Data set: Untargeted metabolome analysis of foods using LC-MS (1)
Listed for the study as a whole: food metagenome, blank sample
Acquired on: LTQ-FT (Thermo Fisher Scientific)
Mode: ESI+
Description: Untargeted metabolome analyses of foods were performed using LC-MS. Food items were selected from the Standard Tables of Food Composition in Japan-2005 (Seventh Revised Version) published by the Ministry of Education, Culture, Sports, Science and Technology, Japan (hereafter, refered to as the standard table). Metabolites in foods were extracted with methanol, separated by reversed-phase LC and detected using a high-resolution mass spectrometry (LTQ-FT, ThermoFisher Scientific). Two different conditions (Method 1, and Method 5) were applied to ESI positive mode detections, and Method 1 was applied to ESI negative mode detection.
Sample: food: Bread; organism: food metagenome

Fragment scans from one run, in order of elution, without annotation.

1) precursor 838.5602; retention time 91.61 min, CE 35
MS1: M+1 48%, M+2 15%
653.592,100 740.618,6

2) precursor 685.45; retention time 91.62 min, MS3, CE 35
224.012,20 502.852,53 626.588,100 667.279,14

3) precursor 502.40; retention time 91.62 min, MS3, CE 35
443.366,100

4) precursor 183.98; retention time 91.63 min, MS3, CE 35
59.831,5 86.015,100 124.830,23 166.114,5

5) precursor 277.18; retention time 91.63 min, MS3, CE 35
120.961,25 135.060,52 147.060,18 149.101,47 161.104,33 163.046,36 173.010,14 175.055,20 177.153,18 181.092,12 188.931,15 193.076,19 195.126,21 199.183,14 207.168,31 213.136,14 217.260,21 221.156,46 231.233,27 235.201,24 241.146,65 259.271,100

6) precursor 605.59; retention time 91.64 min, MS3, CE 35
189.245,32 223.151,51 245.384,28 265.341,100 266.157,11 531.983,37

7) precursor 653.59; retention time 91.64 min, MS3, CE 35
197.091,37 214.649,14 239.215,100 287.247,26 295.361,48 327.589,22 341.474,91 371.340,37

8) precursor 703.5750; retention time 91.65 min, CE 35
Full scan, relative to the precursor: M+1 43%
626.533,7 684.784,11 685.545,100

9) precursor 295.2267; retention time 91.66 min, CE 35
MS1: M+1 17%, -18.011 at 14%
277.276,100

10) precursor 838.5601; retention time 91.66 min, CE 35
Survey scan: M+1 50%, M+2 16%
653.503,100

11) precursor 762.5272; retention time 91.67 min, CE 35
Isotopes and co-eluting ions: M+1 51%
476.749,7 504.172,9 577.621,100 703.009,7 745.369,18

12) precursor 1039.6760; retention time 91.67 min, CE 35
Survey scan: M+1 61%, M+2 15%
502.509,36 520.499,100 623.360,24 980.638,10

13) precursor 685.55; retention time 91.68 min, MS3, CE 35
415.872,15 464.842,12 477.021,10 502.596,100 521.480,31 625.857,65 626.496,80

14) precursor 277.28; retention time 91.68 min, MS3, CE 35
120.949,11 123.106,12 134.976,30 149.101,54 153.097,7 160.920,39 163.158,27 171.165,11 172.914,8 175.231,19 177.052,9 189.222,10 199.285,11 203.118,11 207.128,18 213.141,9 221.236,32 231.043,12 235.010,30 241.228,48 249.470,10 259.191,100

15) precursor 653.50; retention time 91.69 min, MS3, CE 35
255.127,23 333.700,100 341.595,36 369.532,32 564.017,56

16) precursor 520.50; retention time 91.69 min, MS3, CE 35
184.053,42 263.806,5 502.523,100

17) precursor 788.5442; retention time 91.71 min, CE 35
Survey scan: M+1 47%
603.468,33 604.606,100

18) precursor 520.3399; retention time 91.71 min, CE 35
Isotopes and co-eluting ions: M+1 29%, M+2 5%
184.116,22 502.441,100 503.426,48

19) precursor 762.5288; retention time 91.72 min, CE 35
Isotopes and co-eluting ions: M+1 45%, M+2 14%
577.641,100 744.909,6

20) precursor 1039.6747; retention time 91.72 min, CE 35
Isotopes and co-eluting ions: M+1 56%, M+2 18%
502.467,44 520.412,100 534.502,5 623.251,10

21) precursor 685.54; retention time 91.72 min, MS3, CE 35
280.318,34 472.633,100 502.703,31 603.291,13 626.282,49

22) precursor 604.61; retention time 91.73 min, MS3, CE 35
177.166,47 192.427,30 203.724,69 205.089,24 249.352,26 255.300,58 265.443,87 266.565,100 267.236,62 319.116,100 321.334,79 323.489,26 340.552,37 389.899,30 455.476,20 512.640,47 530.787,26

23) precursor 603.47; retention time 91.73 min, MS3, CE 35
171.097,21 188.913,34 212.838,39 239.152,11 245.435,23 251.213,53 263.195,57 265.360,100 319.483,71 321.167,21 341.507,17 411.537,14 443.262,33 464.829,11

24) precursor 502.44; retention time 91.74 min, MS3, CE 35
443.281,100 444.355,69

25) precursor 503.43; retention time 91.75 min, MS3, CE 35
443.336,13 444.412,100

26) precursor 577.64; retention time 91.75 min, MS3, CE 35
237.385,68 239.161,44 246.915,84 265.512,100

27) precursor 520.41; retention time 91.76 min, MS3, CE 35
184.003,25 502.364,100

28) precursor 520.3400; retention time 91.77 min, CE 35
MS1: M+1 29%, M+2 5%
184.056,20 185.055,5 502.451,62 503.422,100

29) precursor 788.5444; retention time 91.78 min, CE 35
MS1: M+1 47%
603.532,51 604.549,100

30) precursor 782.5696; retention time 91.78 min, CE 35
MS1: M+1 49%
262.020,25 333.278,17 432.162,61 443.749,10 500.587,22 502.555,38 504.481,17 520.457,62 521.349,29 526.300,41 527.630,35 598.589,13 611.607,24 635.694,48 662.246,38 698.544,36 764.506,100

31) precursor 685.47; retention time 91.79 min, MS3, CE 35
236.321,45 264.298,12 389.520,33 502.754,25 516.366,38 625.715,18 626.459,100

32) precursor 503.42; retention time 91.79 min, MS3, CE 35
443.432,19 444.345,100

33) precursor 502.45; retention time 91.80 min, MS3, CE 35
443.351,100 444.423,35

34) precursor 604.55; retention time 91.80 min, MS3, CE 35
511.891,100

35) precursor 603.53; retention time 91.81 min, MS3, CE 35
247.374,21 263.405,29 265.368,29 319.527,82 321.400,99 529.857,100

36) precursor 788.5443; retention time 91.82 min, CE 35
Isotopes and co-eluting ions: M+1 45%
603.551,100

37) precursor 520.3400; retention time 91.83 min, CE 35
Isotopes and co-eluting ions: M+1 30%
184.005,21 502.409,100 503.404,39

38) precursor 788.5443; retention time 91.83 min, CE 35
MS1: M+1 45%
603.520,41 604.489,100

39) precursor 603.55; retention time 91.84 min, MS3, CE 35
171.089,4 188.976,11 201.386,5 245.453,9 247.346,27 249.169,9 257.263,5 263.277,48 265.359,100 267.235,8 301.688,9 319.496,70 321.659,30 339.186,8 341.308,30 377.461,5 441.276,11 497.756,5 527.585,14 529.504,48 547.650,17

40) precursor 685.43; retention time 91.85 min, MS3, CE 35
502.739,37 626.307,100

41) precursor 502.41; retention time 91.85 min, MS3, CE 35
181.004,4 264.290,5 274.219,4 280.585,7 443.285,95 444.337,100

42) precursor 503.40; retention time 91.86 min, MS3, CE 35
280.389,5 443.215,8 444.375,100

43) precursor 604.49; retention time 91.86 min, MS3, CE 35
206.337,16 207.343,25 236.337,11 245.621,22 247.309,99 255.319,50 263.448,14 264.341,33 265.354,100 266.351,91 319.270,18 320.418,68 321.273,71 341.408,45 342.221,13 369.197,10 413.708,43 432.411,26 447.363,16 492.750,32 529.630,36 530.711,40

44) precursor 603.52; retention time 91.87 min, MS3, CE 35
247.103,24 265.464,22 341.276,100 428.218,31

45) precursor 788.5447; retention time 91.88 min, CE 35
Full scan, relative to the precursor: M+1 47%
603.533,100

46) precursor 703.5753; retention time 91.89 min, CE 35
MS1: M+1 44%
366.658,10 390.246,5 477.025,10 515.118,7 543.636,8 563.594,35 564.552,7 686.408,100 687.491,72 688.796,8

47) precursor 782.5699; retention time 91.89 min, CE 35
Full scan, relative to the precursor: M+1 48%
245.166,55 359.051,100 478.435,90 479.423,61 565.210,41 734.410,55

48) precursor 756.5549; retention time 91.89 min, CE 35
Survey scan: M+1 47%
502.226,17 508.781,34 511.388,19 533.416,27 545.575,32 558.259,24 565.365,34 566.228,36 613.256,23 615.656,74 739.554,100

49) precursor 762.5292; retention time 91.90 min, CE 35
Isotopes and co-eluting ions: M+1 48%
577.545,100 745.136,8

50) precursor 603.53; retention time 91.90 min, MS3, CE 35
185.366,4 208.917,4 243.307,10 245.245,19 247.322,100 263.123,28 264.597,6 265.341,36 266.139,8 285.213,5 319.244,38 339.811,5 341.540,9 379.299,18 401.392,24 405.329,25 415.293,7 511.582,4 529.613,6 576.028,11

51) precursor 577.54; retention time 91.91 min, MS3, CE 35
159.664,17 297.148,14 521.040,100

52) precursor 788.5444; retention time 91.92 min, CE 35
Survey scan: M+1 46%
603.510,100

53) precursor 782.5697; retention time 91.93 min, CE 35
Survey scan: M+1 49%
244.086,15 261.982,100 453.943,51 476.480,36 484.565,11 496.508,47 500.540,17 502.412,25 518.443,15 521.173,11 522.593,39 526.277,67 544.288,9 564.778,40 580.424,16 597.227,20 641.554,17 665.377,12 686.122,24 715.256,20 754.550,41 764.605,44

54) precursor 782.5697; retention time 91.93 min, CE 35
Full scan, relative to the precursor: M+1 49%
394.126,82 410.205,87 439.030,42 473.436,100 651.523,92

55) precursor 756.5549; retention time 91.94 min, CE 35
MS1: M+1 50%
415.152,100 463.563,32 477.934,10 479.490,36 501.576,29 518.537,21 595.214,19 615.382,60 683.555,40 703.442,13 714.232,19 739.349,75

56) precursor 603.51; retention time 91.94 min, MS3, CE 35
175.176,10 186.698,7 212.923,5 213.573,9 247.448,10 251.364,9 255.388,6 263.273,22 265.182,100 267.336,16 319.396,34 341.662,26 511.766,6 529.678,8 547.500,27

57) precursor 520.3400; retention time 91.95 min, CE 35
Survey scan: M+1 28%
184.050,17 502.410,100

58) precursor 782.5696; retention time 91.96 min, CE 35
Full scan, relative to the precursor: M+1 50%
262.306,90 263.149,47 327.251,28 478.235,60 500.683,32 599.433,23 600.063,32 603.738,22 631.568,54 653.684,59 724.867,38 746.894,38 763.889,100

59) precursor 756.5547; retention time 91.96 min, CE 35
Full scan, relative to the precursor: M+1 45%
262.310,19 451.750,31 478.679,15 518.420,38 520.480,8 606.145,16 614.533,100 615.472,64 642.533,7 668.756,16 703.512,28 720.240,37 739.138,13

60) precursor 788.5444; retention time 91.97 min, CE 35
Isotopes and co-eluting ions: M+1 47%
603.612,12 604.458,19 605.503,100

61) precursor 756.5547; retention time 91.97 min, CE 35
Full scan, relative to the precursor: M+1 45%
264.296,34 478.232,14 493.161,56 496.897,64 501.431,19 517.483,17 551.619,20 565.748,93 569.700,65 587.452,96 603.731,23 607.843,100 615.655,66 616.285,35 640.770,39 653.585,73 707.316,30 711.370,92 713.702,45

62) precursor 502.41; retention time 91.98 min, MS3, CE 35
163.055,4 443.365,100

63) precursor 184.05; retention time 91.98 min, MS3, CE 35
85.945,100 104.141,14 124.928,55 166.069,28
